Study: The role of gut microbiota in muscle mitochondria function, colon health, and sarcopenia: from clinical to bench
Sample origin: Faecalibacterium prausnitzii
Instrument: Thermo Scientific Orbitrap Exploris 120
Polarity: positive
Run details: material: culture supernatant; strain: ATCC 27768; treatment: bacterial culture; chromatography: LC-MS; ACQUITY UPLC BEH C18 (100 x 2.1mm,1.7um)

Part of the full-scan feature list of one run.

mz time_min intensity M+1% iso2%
86.1 3.67 3.5e6 - -
156.1 3.68 1.6e8 7 -
247.1 3.68 3.4e7 10 1
200.1 3.68 2.0e7 9 -
560.3 3.68 1.9e7 27 5
110.1 3.68 1.4e7 5 -
642.3 3.68 1.1e7 35 6
203.1 3.68 9.8e6 - -
664.3 3.68 5.2e6 33 -
178.1 3.68 5.2e6 - -
389.2 3.70 1.7e7 17 -
571.3 3.70 6.2e6 31 -
270.2 3.70 5.5e6 11 22
182.1 3.70 5.3e6 - -
331.2 3.70 3.6e6 - -
246.2 3.71 6.6e7 - -
357.2 3.71 8.0e6 - -
168.1 3.71 5.4e6 - -
855.5 3.71 5.3e6 44 15
318.2 3.71 3.8e6 - -
813.4 3.72 8.6e6 45 12
146.1 3.72 7.3e6 - -
233.1 3.74 1.4e7 10 -
190.1 3.74 4.2e6 8 -
347.2 3.75 3.7e6 - -
446.2 3.76 5.6e7 23 3
724.3 3.76 6.8e6 34 8
258.1 3.77 1.0e8 - -
441.2 3.77 1.0e8 22 3
748.4 3.77 9.5e7 40 12
526.3 3.77 2.4e7 28 3
321.1 3.77 9.1e6 14 -
83.2 3.77 4.0e6 - -
552.2 3.77 3.8e6 30 -
463.2 3.77 3.6e6 - -
628.3 3.78 2.6e7 32 -
344.2 3.78 2.4e7 13 -
160.1 3.78 1.2e7 7 -
698.3 3.78 9.6e6 27 -
258.1 3.79 5.6e8 9 1
280.1 3.79 2.8e7 9 -
601.3 3.79 1.1e7 24 10
515.2 3.79 7.6e6 43 -
104.1 3.79 5.4e6 - -
334.2 3.79 4.4e6 - -
641.8 3.81 1.9e7 31 -
642.3 3.81 1.3e7 17 -
176.1 3.82 9.5e6 7 -
1019.5 3.82 7.2e6 31 -
159.1 3.82 6.8e6 - -
1019.0 3.82 6.3e6 77 -
189.1 3.82 6.3e6 - -
286.1 3.83 4.1e7 11 -
365.1 3.83 1.5e7 15 -
360.1 3.83 1.4e7 - -
148.1 3.83 1.1e7 - -
214.1 3.83 7.3e6 9 -
325.1 3.83 7.3e6 12 5
718.4 3.83 5.8e6 44 13
507.2 3.83 5.3e6 23 -
578.2 3.84 2.4e7 26 6
361.2 3.84 1.7e7 15 -
746.4 3.84 1.4e7 44 -
216.1 3.84 9.2e6 5 -
175.1 3.84 8.5e6 - -
229.1 3.85 7.1e7 10 -
489.2 3.85 5.9e6 - -
490.2 3.85 4.2e6 - -
148.1 3.86 2.8e8 5 1
130.0 3.86 4.7e7 6 -
84.0 3.86 1.6e7 - -
102.1 3.86 1.3e7 5 -
630.3 3.86 6.0e6 - -
317.2 3.86 4.7e6 - -
517.3 3.86 3.8e6 - -
431.2 3.86 3.7e6 23 -
485.3 3.87 7.1e7 26 4
290.1 3.87 4.0e6 - -
526.3 3.88 3.2e7 - -
249.1 3.89 1.9e7 10 -
357.2 3.89 1.5e7 16 5
134.0 3.91 3.6e7 4 1
320.1 3.91 1.2e7 11 -
88.0 3.91 7.2e6 - -
562.3 3.91 7.2e6 29 -
226.1 3.91 5.9e6 9 -
476.2 3.91 4.1e6 23 18
116.0 3.91 3.6e6 - -
525.3 3.92 1.4e8 - -
383.2 3.92 1.1e7 - -
527.3 3.92 7.5e6 12 -
969.5 3.92 7.2e6 61 13
970.0 3.92 7.0e6 27 -
318.1 3.92 3.6e6 21 -
263.2 3.92 3.6e6 - -
501.2 3.93 1.4e7 26 -
868.4 3.93 4.9e6 37 11
907.5 3.93 4.3e6 51 18
375.2 3.93 4.2e6 - -
596.3 3.94 4.0e7 29 6
218.1 3.95 2.2e7 - -
276.2 3.95 1.4e7 10 -
348.1 3.95 6.7e6 12 -
387.2 3.95 4.4e6 - -
258.1 3.96 1.0e8 12 1
568.8 3.96 4.3e7 22 -
219.1 3.96 3.6e7 9 -
569.3 3.96 2.7e7 - -
1136.7 3.96 7.7e6 60 24
579.8 3.96 6.7e6 20 -
580.3 3.96 4.8e6 - -
186.1 3.97 7.7e6 11 4
690.4 3.98 9.8e6 35 10
590.2 3.98 3.9e6 33 -
285.1 3.98 3.7e6 - -
582.3 3.99 1.0e8 31 6
235.1 3.99 9.5e6 10 -
303.2 3.99 4.5e6 - -
245.1 4.00 7.8e7 - -
706.3 4.00 1.7e7 37 11
490.2 4.00 1.3e7 25 4
336.1 4.00 9.6e6 12 -
205.1 4.00 3.9e6 7 -
329.2 4.02 8.6e6 14 -
272.1 4.02 5.6e6 11 -
389.2 4.03 3.3e7 19 2
856.4 4.03 9.2e6 40 10
615.3 4.03 7.7e6 35 12
669.4 4.03 5.4e6 34 -
669.8 4.03 4.1e6 - -
246.2 4.04 4.7e7 8 -
454.3 4.04 3.8e6 25 -
576.3 4.05 7.0e7 22 -
576.8 4.05 4.3e7 10 -
231.1 4.05 5.5e6 - -
355.2 4.05 5.4e6 17 -
587.3 4.05 4.1e6 28 -
561.2 4.06 8.5e6 26 -
230.1 4.07 1.4e7 - -
286.1 4.07 1.1e7 12 -
713.4 4.07 5.2e6 36 -
248.2 4.08 1.4e7 11 2
190.1 4.08 1.2e7 - -
262.1 4.08 5.7e6 11 -
646.3 4.09 1.5e7 32 9
653.4 4.09 1.4e7 30 -
611.3 4.09 5.9e6 - -
632.3 4.09 5.4e6 33 -
611.8 4.09 3.7e6 - -
465.2 4.10 4.5e6 19 -
464.2 4.10 4.3e6 - -
490.2 4.12 3.6e6 - -
373.2 4.13 1.6e7 17 -
258.1 4.13 1.4e7 - -
244.1 4.14 1.0e7 - -
764.4 4.14 7.0e6 42 14
477.2 4.15 7.3e6 23 -
415.2 4.17 6.4e6 15 6
218.1 4.20 4.4e7 9 -
657.3 4.20 1.7e7 32 7
679.3 4.20 4.5e6 29 6
285.2 4.21 7.4e6 22 5
234.1 4.23 1.2e7 10 -
387.2 4.23 8.3e6 17 -
551.2 4.23 5.1e6 23 6
504.3 4.24 4.6e6 28 5
232.1 4.25 1.5e7 7 -
644.3 4.25 1.0e7 33 -
216.1 4.26 1.3e7 9 -
428.2 4.26 3.6e6 17 -
349.2 4.27 5.0e6 11 7
577.2 4.28 1.6e7 28 6
620.3 4.28 8.6e6 27 6
886.4 4.28 6.5e6 43 12
271.2 4.28 5.0e6 - -
277.1 4.29 1.9e7 11 -
631.3 4.32 3.8e6 29 10
606.3 4.33 5.0e6 26 7
462.2 4.34 3.4e7 22 4
272.2 4.34 9.7e6 10 -
348.1 4.34 4.7e6 - -
276.2 4.35 1.2e7 - -
748.4 4.36 9.0e6 36 10
519.2 4.36 6.8e6 25 26
247.1 4.37 2.0e7 9 -
243.1 4.37 6.0e6 - -
204.1 4.38 3.9e6 9 -
573.3 4.40 4.2e6 25 -
377.1 4.47 8.8e6 13 3
508.2 4.48 4.2e6 21 -
675.3 4.50 3.1e7 31 7
244.2 4.54 1.2e7 13 -
184.1 4.59 9.2e6 6 -
849.3 4.59 3.6e6 37 13
522.2 4.62 5.3e6 24 -
266.2 4.63 6.3e6 13 -
203.1 4.67 5.2e6 8 -
309.2 4.74 1.3e7 12 2
442.7 4.76 3.9e6 16 -
116.1 4.80 4.3e6 - -
175.1 4.81 6.5e8 6 -
349.2 4.81 1.2e7 12 -
158.1 4.81 5.5e6 - -
147.1 4.87 3.5e8 6 -
130.1 4.87 7.4e7 7 -
84.1 4.87 1.5e7 6 -
129.1 4.87 5.1e6 - -
147.1 4.91 1.5e8 - -
189.2 4.91 4.5e7 10 -
175.1 4.95 1.5e8 - -
175.1 4.98 1.2e8 - -
270.2 5.01 4.5e6 - -
373.2 5.04 1.5e7 18 3
246.2 5.04 5.2e6 12 -
175.1 5.05 8.5e7 - -
357.2 5.07 2.6e7 18 2
179.1 5.07 3.6e6 - -
151.6 5.14 4.0e7 2 -
152.1 5.16 7.1e6 - -
175.1 5.54 5.2e6 - -
